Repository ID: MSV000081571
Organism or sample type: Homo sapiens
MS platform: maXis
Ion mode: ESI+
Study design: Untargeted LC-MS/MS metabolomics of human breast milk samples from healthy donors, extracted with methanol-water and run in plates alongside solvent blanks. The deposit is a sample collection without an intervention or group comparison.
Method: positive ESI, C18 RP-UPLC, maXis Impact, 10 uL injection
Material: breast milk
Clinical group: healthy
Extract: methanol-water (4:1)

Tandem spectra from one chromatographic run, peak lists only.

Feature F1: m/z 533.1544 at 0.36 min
# Peak m/z, Intensity
362.0971, 1000
353.0903, 539
272.0649, 510
191.0396, 437
281.0702, 320
263.0594, 309
182.0339, 292
200.0444, 235
344.0850, 174
321.0484, 158
279.0389, 143
261.0280, 117
363.0997, 112
363.0553, 65
242.0540, 61
381.0674, 59
161.0300, 53
273.0688, 42
364.0912, 38
170.0342, 36
251.0637, 35
332.0855, 35

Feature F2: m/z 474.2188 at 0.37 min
# Peak m/z, Intensity
132.1021, 1000
86.0967, 248
145.0495, 140
163.0603, 68
127.0409, 61
133.1024, 33

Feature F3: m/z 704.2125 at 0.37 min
# Peak m/z, Intensity
365.1055, 1000
362.0968, 235
163.0603, 112
366.1078, 66
353.0917, 40
145.0494, 37
325.1137, 36

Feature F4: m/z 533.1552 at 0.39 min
# Peak m/z, Intensity
362.0960, 1000
191.0387, 422
272.0653, 414
353.0917, 378
200.0443, 245
263.0591, 237
281.0709, 230
182.0324, 165
321.0486, 164
279.0409, 130
344.0843, 90
261.0264, 75
332.0851, 59
363.0965, 54
363.0602, 51
381.0690, 49
242.0545, 40
209.0518, 31

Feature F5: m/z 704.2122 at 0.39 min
# Peak m/z, Intensity
365.1054, 1000
362.0970, 260
163.0601, 115
366.1094, 55
145.0503, 41
353.0923, 41
325.1127, 39

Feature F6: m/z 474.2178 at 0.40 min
# Peak m/z, Intensity
132.1021, 1000
86.0973, 339
133.1048, 137
163.0591, 116
145.0491, 76
271.8539, 47
365.1161, 47
134.1024, 43
353.0937, 39
325.1110, 38
132.0645, 35
261.0240, 35
280.0983, 34
97.0280, 32
161.9609, 32

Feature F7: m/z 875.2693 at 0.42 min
# Peak m/z, Intensity
362.0970, 1000
533.1544, 134
363.0991, 102
533.6559, 75
353.0933, 39

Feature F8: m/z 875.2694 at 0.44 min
# Peak m/z, Intensity
362.0968, 1000
533.1550, 109
363.0997, 58
353.0936, 49
533.6541, 47

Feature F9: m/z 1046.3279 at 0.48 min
# Peak m/z, Intensity
362.0972, 1000
533.1552, 367
365.1071, 179
533.6539, 145
534.1605, 80
363.1003, 62
163.0603, 51
325.1114, 44
343.1254, 32

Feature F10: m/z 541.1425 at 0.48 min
# Peak m/z, Intensity
276.9993, 1000
397.0424, 425
379.0347, 294
337.0253, 189
198.9681, 185
289.0013, 158
295.0100, 149
271.0532, 135
277.9975, 118
352.0687, 115
370.0830, 106
97.0301, 105
303.0083, 105
365.0966, 103
380.0373, 100
216.9811, 97
371.0897, 90
279.0059, 88
228.9799, 84
254.0440, 77
234.9938, 76
241.0271, 73

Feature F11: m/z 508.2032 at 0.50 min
# Peak m/z, Intensity
166.0856, 1000
120.0802, 924
365.1049, 219
149.0591, 132
121.0852, 112
103.0573, 63
167.0900, 57
97.0297, 54
107.0482, 49
127.0398, 46
191.0397, 45
277.0081, 38

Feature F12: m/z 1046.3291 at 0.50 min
# Peak m/z, Intensity
362.0969, 1000
533.1538, 409
365.1074, 204
533.6547, 193
363.0980, 76
534.1564, 65
325.1126, 57
163.0609, 51
343.1208, 40

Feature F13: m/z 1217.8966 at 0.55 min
# Peak m/z, Intensity
362.0967, 1000
533.1545, 580
533.6559, 234
365.1022, 126
704.2139, 94
534.1546, 80
876.2887, 75
360.1501, 67
325.1113, 60
534.6564, 41
343.1280, 40
704.7205, 39
366.1406, 33
707.2179, 30
366.1038, 30

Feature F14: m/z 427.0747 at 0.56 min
# Peak m/z, Intensity
279.0390, 1000
261.0322, 558
170.9988, 312
237.0258, 238
201.0119, 185
191.0319, 134
213.0076, 134
321.0498, 120
165.0107, 107
189.0184, 107
178.0060, 102
262.0357, 100
185.0116, 96
297.0510, 92
158.9941, 83
182.0359, 81
153.0123, 80
183.0514, 80
207.0204, 79
281.0465, 77
135.0357, 75
194.9960, 75

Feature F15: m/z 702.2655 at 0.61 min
# Peak m/z, Intensity
362.0969, 1000
163.0609, 444
353.0912, 169
325.1126, 161
365.1054, 137
145.0501, 113
272.0682, 88
281.0717, 59
200.0435, 47
363.0974, 39
344.0899, 36
343.1222, 34
191.0380, 30

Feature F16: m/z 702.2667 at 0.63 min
# Peak m/z, Intensity
362.0971, 1000
163.0607, 333
365.1056, 167
272.0655, 140
145.0507, 132
353.0919, 113
325.1146, 99
363.1018, 84
281.0735, 62
263.0615, 53
343.1223, 50
200.0461, 36
321.0497, 32

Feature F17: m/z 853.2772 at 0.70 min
# Peak m/z, Intensity
511.1635, 1000
512.1641, 183
204.0869, 128
366.1406, 101
365.1174, 68
508.1537, 67
435.1307, 65
168.0690, 42
513.1816, 42
366.0925, 39
375.0597, 36
321.0455, 35
344.0924, 34
652.6046, 33
138.0559, 33

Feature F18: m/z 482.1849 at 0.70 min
# Peak m/z, Intensity
140.0672, 1000
365.1049, 170
261.0345, 147
114.0918, 106
189.0146, 104
141.0728, 97
299.0055, 71
159.0279, 69
109.0254, 63
267.0732, 62
256.9711, 60
266.9531, 60
96.0782, 60
243.0116, 60
310.8527, 55
331.6615, 52
213.0329, 51
366.1210, 51
175.0231, 50
336.8836, 48
337.1098, 48
269.0404, 47

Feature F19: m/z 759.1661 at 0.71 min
# Peak m/z, Intensity
321.0473, 1000
483.1051, 778
279.0400, 673
417.0478, 430
603.1454, 408
435.0535, 371
484.1041, 248
261.0281, 236
418.0571, 146
441.0939, 129
437.0530, 128
322.0504, 123
436.0772, 120
393.0690, 115
485.1025, 108
291.0367, 99
297.0535, 96
340.0130, 93
255.0172, 88
604.1735, 86
361.0856, 78
365.1007, 75

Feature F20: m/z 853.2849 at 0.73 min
# Peak m/z, Intensity
511.1604, 1000
204.0855, 236
512.1639, 211
365.1036, 192
366.1406, 162
362.0947, 62
138.0643, 61
549.6205, 60
706.4446, 54
440.4968, 52
513.1691, 52
516.9108, 52
186.0798, 50
529.0714, 50
607.7665, 50
144.0612, 50
407.8212, 49
433.0153, 49
573.0755, 46
236.9871, 44
168.0650, 44
745.5504, 43

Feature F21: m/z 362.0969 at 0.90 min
# Peak m/z, Intensity
261.0284, 1000
279.0388, 954
191.0389, 822
182.0311, 736
145.0495, 692
200.0477, 606
128.0210, 512
146.0248, 491
105.0302, 484
98.9754, 421
170.9958, 419
201.0071, 389
185.0148, 280
179.0338, 273
153.0038, 248
194.9994, 245
163.0750, 243
97.0254, 241
237.0275, 238
120.0132, 234
219.0246, 234
281.0660, 224

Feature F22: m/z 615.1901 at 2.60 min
# Peak m/z, Intensity
337.1044, 1000
338.1072, 254
301.0746, 248
339.1086, 45

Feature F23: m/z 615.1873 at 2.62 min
# Peak m/z, Intensity
337.1045, 1000
338.1090, 172
301.0702, 131
339.1087, 58
279.0898, 45
420.1542, 32

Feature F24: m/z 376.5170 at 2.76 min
# Peak m/z, Intensity
243.0893, 1000
172.0846, 146
200.0858, 101
216.0789, 101
244.0919, 97
359.1308, 97
270.9042, 69
233.0375, 66
371.8281, 63
190.0451, 61
214.0117, 59
212.9233, 54
339.2459, 53
107.0870, 51
351.1617, 50
112.9905, 47
174.9133, 47
218.0878, 47
220.9262, 47
359.2093, 46
303.1812, 45
199.0622, 44

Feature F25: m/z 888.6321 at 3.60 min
# Peak m/z, Intensity
286.1740, 1000
183.1495, 297
211.1430, 293
120.0789, 201
287.1800, 121
191.1164, 96
348.1616, 89
129.1013, 65
240.1383, 63
103.0524, 59
201.0896, 59
349.1446, 55
428.2567, 55
485.2392, 50
799.3963, 49
385.2409, 48
253.1404, 47
839.4187, 47
217.0916, 44
112.0883, 44
851.2039, 44
601.3941, 44

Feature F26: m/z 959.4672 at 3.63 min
# Peak m/z, Intensity
286.1758, 1000
183.1482, 225
211.1461, 191
287.1764, 146
189.1212, 70
212.1463, 59
858.8987, 45
385.2371, 43
184.1533, 34
858.4022, 30

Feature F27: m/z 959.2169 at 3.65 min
# Peak m/z, Intensity
286.1766, 1000
211.1460, 193
183.1524, 151
287.1808, 147
859.3979, 73
184.1516, 61
189.1257, 47
385.2459, 45
830.6235, 43
199.0813, 36
858.6627, 35
858.3997, 33
859.1669, 32
171.1139, 30

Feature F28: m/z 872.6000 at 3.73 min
# Peak m/z, Intensity
286.1778, 1000
183.1486, 451
211.1444, 401
157.1340, 383
287.1771, 260
244.0922, 149
185.1282, 143
428.2183, 119
86.0991, 116
129.1017, 108
158.1362, 94
843.4402, 73
254.1598, 73
288.1805, 64
212.1449, 61
241.1251, 52
844.4487, 52
815.4603, 52
189.1188, 49
84.0827, 45
143.1178, 45
241.1000, 44

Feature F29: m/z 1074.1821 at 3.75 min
# Peak m/z, Intensity
286.1779, 1000
183.1469, 318
211.1447, 260
287.1818, 181
189.1261, 97
979.1210, 94
284.1598, 64
940.0937, 60
979.4393, 55
385.2615, 53
692.7747, 52
972.7592, 46
686.4119, 45
815.9677, 45
940.7677, 44
979.7819, 44
287.2179, 43
140.0688, 38
837.4479, 38
212.1493, 37
233.0770, 35
184.1897, 35

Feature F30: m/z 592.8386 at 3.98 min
# Peak m/z, Intensity
226.1203, 1000
244.1628, 518
582.3614, 448
507.2220, 332
120.0803, 330
245.1286, 303
444.2369, 300
197.1041, 289
198.1296, 271
341.1489, 259
217.1380, 235
197.1279, 214
416.2468, 187
357.2556, 183
103.0529, 181
129.1016, 178
227.1214, 177
488.2198, 171
466.7793, 162
484.7831, 160
181.0981, 153
286.1341, 153

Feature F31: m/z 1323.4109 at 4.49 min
# Peak m/z, Intensity
1323.4187, 1000
608.3713, 263
169.1306, 181
834.5372, 160
496.2911, 153
396.2264, 152
424.2590, 137
495.2898, 136
200.1046, 134
509.3050, 133
197.1255, 132
529.2991, 129
138.0547, 123
862.4757, 118
721.4710, 110
325.1861, 103
252.1076, 96
666.3719, 94
622.3929, 92
204.0865, 88
1144.6520, 83
1284.3627, 83

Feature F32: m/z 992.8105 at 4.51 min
# Peak m/z, Intensity
280.1640, 1000
197.1289, 893
572.3304, 858
426.2397, 740
325.1850, 715
862.4809, 645
603.3458, 621
169.1368, 608
136.0779, 605
365.2051, 569
211.1447, 543
608.3730, 529
721.4647, 515
205.1193, 510
230.1106, 498
408.2222, 485
396.2267, 479
603.8450, 458
863.4819, 447
729.3931, 424
252.1119, 399
495.2933, 396

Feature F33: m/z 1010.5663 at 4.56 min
# Peak m/z, Intensity
325.1878, 1000
396.2244, 953
509.3054, 739
280.1645, 720
572.3250, 688
169.1350, 678
729.4036, 571
426.2326, 567
622.3903, 547
205.1180, 536
197.1289, 534
862.4791, 526
211.1474, 425
268.1644, 422
933.5101, 402
252.1103, 391
143.1172, 373
408.2217, 336
679.4071, 317
282.1806, 310
735.4780, 310
136.0746, 296

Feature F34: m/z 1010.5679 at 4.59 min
# Peak m/z, Intensity
325.1872, 1000
169.1324, 789
205.1195, 774
396.2231, 497
862.4682, 434
572.3240, 424
572.8279, 360
252.1056, 355
197.1349, 350
136.0752, 332
143.1184, 328
622.3952, 321
691.3531, 314
298.1716, 312
280.1684, 297
183.1486, 281
211.1445, 257
426.2330, 232
470.2737, 230
863.4822, 225
679.4157, 203
666.3569, 184

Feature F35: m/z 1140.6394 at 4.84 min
# Peak m/z, Intensity
226.1179, 1000
624.3700, 564
436.2557, 446
1051.6034, 432
323.1719, 380
183.1465, 379
327.1658, 378
511.2896, 361
1052.5985, 295
354.1778, 264
426.2430, 226
298.1808, 220
862.4839, 215
422.2417, 211
687.3824, 208
453.2367, 196
648.4396, 192
729.4090, 184
1059.6108, 184
211.1428, 182
663.3705, 180
533.3066, 180

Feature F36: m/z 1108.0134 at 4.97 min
# Peak m/z, Intensity
226.1186, 1000
345.1764, 645
436.2547, 367
183.1504, 242
204.0867, 188
780.4233, 187
408.2562, 168
366.1355, 152
198.1226, 121
323.1733, 116
346.1806, 111
437.2563, 111
555.3133, 105
226.1602, 103
453.2466, 100
217.1324, 99
598.3053, 98
294.1855, 97
507.2272, 97
338.1780, 91
487.2660, 86
138.0574, 82

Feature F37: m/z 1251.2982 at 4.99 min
# Peak m/z, Intensity
438.2346, 1000
226.1192, 758
624.3694, 367
323.1691, 282
436.2522, 280
211.1428, 263
1059.6102, 243
183.1482, 238
327.1647, 218
511.2871, 199
697.3735, 174
439.2467, 150
110.0729, 144
198.1213, 130
470.2459, 126
598.2949, 122
687.8831, 111
606.3615, 111
834.4892, 101
408.2562, 99
437.2647, 99
1060.6132, 99

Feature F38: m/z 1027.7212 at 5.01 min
# Peak m/z, Intensity
226.1181, 1000
211.1449, 520
183.1495, 310
323.1709, 290
436.2581, 255
598.2989, 225
624.3661, 218
470.2434, 205
354.1788, 198
198.1228, 197
687.8799, 188
511.2834, 170
697.3735, 170
226.1513, 165
309.1565, 165
197.1266, 164
512.2911, 161
282.1809, 141
101.0724, 139
507.2224, 139
204.0880, 137
245.1313, 133

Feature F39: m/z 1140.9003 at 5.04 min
# Peak m/z, Intensity
226.1181, 1000
211.1427, 413
183.1505, 230
436.2525, 226
578.2955, 222
453.2426, 192
227.1152, 187
340.1600, 167
324.2271, 166
511.2830, 165
198.1274, 159
268.1655, 158
344.1969, 158
624.3768, 158
138.0543, 141
169.1301, 140
422.2358, 138
120.0836, 133
215.1371, 131
354.1816, 123
448.2309, 123
169.0981, 122

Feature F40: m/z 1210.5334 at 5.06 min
# Peak m/z, Intensity
226.1183, 1000
183.1498, 624
436.2542, 319
211.1437, 269
323.1725, 239
198.1237, 233
410.2384, 207
136.0772, 207
473.2415, 197
566.3285, 193
169.1335, 172
598.3009, 161
480.3183, 149
339.2037, 146
453.2449, 143
367.2305, 141
197.1254, 138
340.1659, 137
217.1380, 137
200.1389, 135
437.2580, 130
622.3696, 129

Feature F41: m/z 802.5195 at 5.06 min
# Peak m/z, Intensity
226.1198, 1000
211.1428, 521
183.1505, 516
624.3669, 270
507.2240, 258
640.3632, 245
198.1255, 238
226.1510, 210
110.0727, 210
354.1765, 203
323.1732, 196
217.1332, 189
197.1294, 173
115.0846, 169
309.1557, 168
129.1024, 159
475.7827, 143
753.4443, 139
184.1529, 137
436.2546, 132
227.1192, 130
754.4451, 130

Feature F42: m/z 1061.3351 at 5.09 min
# Peak m/z, Intensity
226.1197, 1000
211.1449, 512
183.1493, 374
436.2554, 223
473.2400, 202
268.1676, 201
340.1672, 191
227.1137, 178
198.1233, 177
470.2429, 174
339.2009, 173
115.0882, 153
890.5507, 153
169.1340, 141
169.0955, 140
474.2415, 140
367.2325, 137
465.2136, 135
410.2345, 135
624.3743, 133
327.1640, 125
422.2459, 125

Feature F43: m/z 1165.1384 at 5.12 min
# Peak m/z, Intensity
226.1190, 1000
183.1494, 583
436.2538, 455
211.1432, 430
323.1730, 351
598.3074, 318
624.3690, 273
1059.6173, 245
511.2874, 231
227.1191, 203
640.8880, 200
226.1572, 197
470.2419, 184
484.7909, 182
946.5309, 179
197.1268, 179
453.2440, 178
354.1729, 168
342.1830, 157
905.4916, 156
412.2546, 154
110.0711, 154

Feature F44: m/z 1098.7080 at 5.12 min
# Peak m/z, Intensity
226.1202, 1000
183.1504, 647
211.1437, 374
624.3724, 348
198.1233, 294
436.2538, 266
323.1707, 251
233.1267, 219
327.1688, 215
200.1389, 196
136.0738, 193
354.1743, 192
268.1689, 191
598.2943, 188
227.1216, 167
199.1060, 155
470.2511, 152
578.3235, 151
422.2385, 148
890.0171, 143
507.2221, 143
115.0844, 140

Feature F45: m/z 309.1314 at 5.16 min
# Peak m/z, Intensity
309.1342, 1000
237.1025, 180
218.8699, 134
206.9021, 83
165.0245, 70
247.0830, 66
194.0510, 65
173.0062, 65
175.0511, 64
266.1494, 60
184.9349, 59
209.0558, 58
265.1327, 57
176.9198, 57
263.0557, 56
206.0646, 55
186.0202, 54
200.8484, 54
213.1134, 52
172.9074, 51
239.1239, 51
237.0051, 49

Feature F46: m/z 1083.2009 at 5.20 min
# Peak m/z, Intensity
226.1181, 1000
268.1298, 501
354.1753, 447
183.1479, 425
323.1721, 397
211.1443, 383
436.2567, 276
327.1643, 260
198.1221, 252
624.3727, 244
511.2906, 243
470.2408, 223
453.2423, 222
245.1272, 208
862.4753, 190
399.2176, 190
519.2797, 186
227.1241, 179
309.1564, 177
381.2101, 175
697.3658, 172
598.3083, 165

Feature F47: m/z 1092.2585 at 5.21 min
# Peak m/z, Intensity
226.1185, 1000
183.1499, 799
211.1429, 679
436.2537, 537
268.1278, 531
323.1736, 470
399.2252, 461
511.2841, 365
381.2103, 341
286.1414, 339
453.2456, 338
101.0736, 326
226.1555, 261
245.1301, 261
198.1221, 260
243.1506, 248
327.1681, 245
470.2431, 219
339.1959, 211
227.1218, 201
115.0862, 198
624.3642, 197

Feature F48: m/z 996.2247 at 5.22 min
# Peak m/z, Intensity
226.1190, 1000
183.1485, 700
211.1438, 566
268.1299, 546
354.1782, 365
323.1751, 336
511.2892, 295
169.1328, 292
436.2560, 291
381.2140, 286
697.3681, 282
624.3674, 260
325.1824, 259
286.1405, 251
339.1985, 241
197.1299, 233
399.2261, 228
217.1317, 211
198.1250, 207
453.2454, 207
327.1693, 200
507.2253, 193

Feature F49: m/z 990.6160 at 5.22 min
# Peak m/z, Intensity
226.1192, 1000
211.1436, 403
183.1506, 400
198.1253, 293
598.2956, 199
354.1743, 185
697.3765, 182
323.1757, 180
625.3710, 173
436.2571, 168
640.3633, 161
327.1680, 160
624.3745, 154
308.1940, 149
309.1506, 149
511.2881, 147
533.3182, 146
453.2479, 145
507.2338, 142
294.1790, 139
226.1510, 137
552.3113, 135

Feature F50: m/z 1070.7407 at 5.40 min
# Peak m/z, Intensity
226.1196, 1000
436.2601, 321
956.0444, 314
183.1467, 287
217.1362, 281
211.1444, 276
101.0691, 205
946.5274, 200
115.0887, 196
268.1683, 194
426.2432, 194
299.2077, 193
578.3282, 191
227.1243, 186
890.0199, 184
511.2854, 183
261.1285, 179
624.3721, 178
323.1752, 178
598.2972, 178
226.1553, 175
318.1522, 172

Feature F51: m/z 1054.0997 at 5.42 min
# Peak m/z, Intensity
226.1178, 1000
211.1421, 311
354.1740, 279
197.1270, 243
203.1219, 236
511.2872, 221
436.2557, 220
183.1503, 203
507.2299, 164
322.1697, 162
598.3041, 157
470.2535, 154
356.1808, 151
382.2125, 149
337.1093, 148
381.7160, 142
355.1744, 141
422.2355, 136
327.1657, 122
410.2641, 122
448.2287, 119
428.2454, 119

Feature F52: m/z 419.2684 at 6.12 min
# Peak m/z, Intensity
265.1326, 1000
247.1218, 524
229.1123, 173
211.1005, 114
266.1368, 95
283.1400, 95
248.1260, 43

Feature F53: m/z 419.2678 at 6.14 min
# Peak m/z, Intensity
265.1333, 1000
247.1228, 830
283.1430, 206
266.1400, 128
229.1117, 81
419.2677, 62
211.1033, 61
401.2589, 50
248.1269, 48
134.0643, 41
288.1471, 36
402.2675, 35
230.1135, 34
267.1361, 30
294.0164, 30

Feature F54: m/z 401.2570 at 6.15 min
# Peak m/z, Intensity
265.1317, 1000
247.1226, 349
211.1006, 274
283.1379, 157
229.1115, 113
249.1560, 107
248.1270, 90
190.9601, 78
331.0760, 62
217.0159, 61
171.0137, 57
284.1489, 56
151.9852, 55
245.1138, 55
215.0218, 48
359.2587, 46
309.1634, 41
123.1162, 41
359.0621, 39
134.9653, 39
314.2364, 39
247.0253, 38

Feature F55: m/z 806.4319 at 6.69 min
# Peak m/z, Intensity
341.3067, 1000
560.3380, 607
561.3407, 271
342.3109, 213
542.3285, 174
590.3401, 99
140.0717, 96
188.0931, 94
152.0698, 92
220.0406, 79
343.3181, 70
184.0721, 60
770.3953, 55
350.1450, 52
543.3168, 49
608.3542, 47
609.3564, 47
294.0766, 40
170.0835, 38
721.4570, 38
122.0598, 37
146.0225, 36

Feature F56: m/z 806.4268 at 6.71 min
# Peak m/z, Intensity
341.3048, 1000
560.3364, 967
561.3385, 328
542.3337, 292
220.0380, 261
152.0701, 255
342.3088, 227
590.3493, 174
543.3317, 134
806.4265, 123
276.0605, 101
619.5754, 96
608.3541, 92
609.3469, 80
188.0905, 77
770.3945, 74
745.8577, 70
458.0006, 66
196.0023, 65
310.3151, 59
333.0877, 59
368.1468, 58

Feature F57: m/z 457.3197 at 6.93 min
# Peak m/z, Intensity
275.1532, 1000
293.1632, 441
257.1428, 228
239.1327, 146
276.1572, 103
277.1864, 66
294.1694, 66
311.1738, 57
258.1461, 30

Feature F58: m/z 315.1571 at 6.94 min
# Peak m/z, Intensity
275.1532, 1000
293.1653, 371
257.1410, 257
149.0614, 152
239.1323, 150
291.1229, 95
309.1340, 84
271.1003, 75
276.1541, 74
105.0313, 52
311.1813, 45
255.1089, 40
95.0873, 36
258.1436, 35
158.0166, 31
149.0094, 31
267.0725, 31
272.1024, 30

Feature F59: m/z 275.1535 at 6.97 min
# Peak m/z, Intensity
275.1536, 1000
257.1422, 310
239.1306, 143
258.1456, 76
240.1372, 57
146.9959, 17
256.2796, 15
110.9827, 15
257.2271, 14
97.9654, 14
212.0913, 14
157.0199, 13
215.0677, 13
173.0426, 12
220.0640, 12
225.1164, 12
127.1076, 11
197.0920, 11
133.0557, 11
150.0277, 10
235.1384, 10
151.0299, 10

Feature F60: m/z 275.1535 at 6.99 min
# Peak m/z, Intensity
275.1536, 1000
239.1314, 248
257.1418, 223
165.0092, 31
240.1377, 28
88.0775, 26
223.0900, 25
156.0876, 22
258.1403, 22
215.1247, 22
257.3162, 21
122.0383, 19
241.1293, 19
139.1098, 18
190.9851, 18
201.0782, 17
165.0443, 16
217.0936, 16
161.0637, 15
229.1512, 15
221.1124, 15
128.0572, 14

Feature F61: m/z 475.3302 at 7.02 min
# Peak m/z, Intensity
275.1535, 1000
293.1638, 489
257.1441, 174
239.1305, 120
276.1582, 99
457.3270, 50
311.1749, 44
294.1684, 35
240.1344, 31

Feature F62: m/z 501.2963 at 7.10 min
# Peak m/z, Intensity
461.2651, 1000
341.3051, 528
443.2577, 200
381.3016, 149
195.0034, 82
308.9448, 59
342.3048, 57
462.2664, 57
459.2192, 56
477.2309, 53
164.0123, 53
326.9530, 50
275.1514, 42
228.9804, 39
495.2368, 38
192.9568, 37
246.9876, 35
342.3363, 35
184.0755, 34
267.2726, 34
453.2238, 33
98.9827, 32

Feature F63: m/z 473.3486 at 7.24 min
# Peak m/z, Intensity
303.1848, 1000
223.0488, 601
322.2225, 394
359.2133, 394
167.0211, 346
377.2214, 344
285.1730, 281
321.1953, 279
131.0027, 250
217.1292, 215
149.0134, 200
473.3509, 188
285.2358, 163
267.1658, 147
360.2146, 112
112.0274, 111
226.1353, 111
322.7254, 97
339.2320, 91
304.1859, 75
131.0382, 71
185.0344, 71
